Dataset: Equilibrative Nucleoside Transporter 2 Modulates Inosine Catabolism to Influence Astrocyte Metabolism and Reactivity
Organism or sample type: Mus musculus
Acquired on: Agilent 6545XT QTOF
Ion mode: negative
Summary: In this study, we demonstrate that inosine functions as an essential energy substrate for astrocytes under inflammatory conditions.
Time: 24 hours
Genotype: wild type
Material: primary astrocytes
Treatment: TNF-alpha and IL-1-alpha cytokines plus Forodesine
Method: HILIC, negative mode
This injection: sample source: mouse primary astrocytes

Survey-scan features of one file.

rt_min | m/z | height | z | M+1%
11.55 | 544.4 | 6.5e2 | - | -
11.55 | 544.8 | 5.5e2 | - | -
11.56 | 120.0 | 8.9e2 | - | -
11.56 | 463.0 | 6.0e2 | - | -
11.56 | 347.1 | 4.2e2 | - | -
11.57 | 467.1 | 6.0e2 | - | -
11.57 | 282.7 | 4.0e2 | - | -
11.57 | 544.1 | 3.8e2 | - | -
11.58 | 260.1 | 5.7e2 | - | -
11.58 | 608.1 | 4.6e2 | - | -
11.58 | 382.1 | 4.1e2 | - | -
11.58 | 489.4 | 6.9e2 | - | -
11.59 | 189.0 | 7.8e2 | - | -
11.61 | 416.1 | 7.3e2 | - | -
11.61 | 234.0 | 6.7e2 | - | -
11.61 | 120.0 | 6.0e2 | - | -
11.61 | 478.4 | 4.3e2 | - | -
11.62 | 417.1 | 6.4e2 | - | -
11.62 | 550.4 | 5.0e2 | - | -
11.62 | 404.1 | 3.9e2 | - | -
11.63 | 483.7 | 1.2e3 | - | -
11.63 | 281.5 | 5.1e2 | - | -
11.63 | 512.6 | 3.8e2 | - | -
11.63 | 164.0 | 1.8e3 | - | -
11.63 | 301.0 | 3.9e2 | - | -
11.64 | 483.4 | 1.0e3 | - | -
11.66 | 373.1 | 4.2e2 | - | -
11.67 | 234.0 | 7.9e2 | - | -
11.67 | 344.0 | 5.6e2 | - | -
11.67 | 426.6 | 4.0e2 | - | -
11.67 | 467.1 | 7.9e2 | - | -
11.68 | 469.4 | 4.7e2 | - | -
11.68 | 471.2 | 4.2e2 | - | -
11.69 | 120.0 | 5.8e2 | - | -
11.69 | 483.1 | 5.4e2 | - | -
11.69 | 550.8 | 4.5e2 | - | -
11.69 | 304.0 | 4.3e2 | - | -
11.70 | 234.0 | 8.1e2 | - | -
11.71 | 468.7 | 4.9e2 | - | -
11.72 | 381.7 | 4.7e2 | - | -
11.74 | 467.3 | 8.3e2 | - | -
11.74 | 463.1 | 7.0e2 | - | -
11.74 | 617.1 | 5.3e2 | - | -
11.75 | 489.7 | 6.3e2 | - | -
11.75 | 477.4 | 5.0e2 | - | -
11.75 | 484.4 | 4.4e2 | - | -
11.76 | 237.6 | 3.8e2 | - | -
11.77 | 456.2 | 5.5e2 | - | -
11.78 | 463.0 | 6.9e2 | - | -
11.78 | 463.4 | 4.1e2 | - | -
11.79 | 208.0 | 5.9e2 | - | -
11.79 | 467.3 | 5.5e2 | - | -
11.81 | 445.1 | 3.9e2 | - | -
11.82 | 490.1 | 4.2e2 | - | -
11.83 | 281.1 | 3.7e2 | - | -
11.85 | 469.1 | 7.5e2 | - | -
11.87 | 477.7 | 8.7e2 | - | -
11.87 | 463.0 | 6.5e2 | - | -
11.88 | 478.1 | 7.6e2 | - | -
11.88 | 467.6 | 3.7e2 | - | -
11.92 | 463.0 | 6.4e2 | - | -
11.93 | 463.4 | 3.9e2 | - | -
11.96 | 451.6 | 4.5e2 | - | -
11.97 | 146.0 | 1.2e4 | - | -
11.98 | 463.0 | 6.5e2 | - | -
11.98 | 456.2 | 3.8e2 | - | -
12.02 | 456.0 | 3.8e2 | - | -
12.06 | 463.0 | 5.9e2 | - | -
12.12 | 463.0 | 5.6e2 | - | -
12.12 | 120.0 | 4.4e2 | - | -
12.15 | 147.0 | 1.0e3 | - | -
12.19 | 484.4 | 4.1e2 | - | -
12.22 | 98.9 | 2.3e4 | - | -
12.22 | 83.0 | 1.4e3 | - | -
12.23 | 85.0 | 4.8e2 | - | -
12.27 | 100.9 | 5.9e3 | - | -
12.28 | 463.0 | 5.5e2 | - | -
12.32 | 478.4 | 3.9e2 | - | -
12.43 | 608.1 | 3.9e2 | - | -
12.44 | 463.0 | 5.7e2 | - | -
12.65 | 66.0 | 1.2e3 | - | -
12.69 | 80.9 | 4.1e2 | - | -
12.69 | 463.0 | 3.9e2 | - | -
12.79 | 234.0 | 1.7e3 | - | -
12.81 | 80.9 | 3.8e2 | - | -
12.86 | 78.9 | 3.8e2 | - | -
12.91 | 463.0 | 4.1e2 | - | -
12.91 | 190.0 | 5.7e3 | - | -
13.16 | 283.3 | 3.8e2 | - | -
13.49 | 99.0 | 4.0e2 | - | -
13.55 | 73.0 | 4.8e2 | - | -
13.96 | 99.0 | 5.0e2 | - | -
13.97 | 147.0 | 4.2e2 | - | -
14.19 | 69.0 | 4.3e2 | - | -
14.60 | 69.0 | 4.1e2 | - | -
15.01 | 157.0 | 4.1e2 | - | -
15.27 | 121.0 | 4.8e2 | - | -
15.49 | 157.0 | 4.4e2 | - | -
15.87 | 73.0 | 4.1e2 | - | -
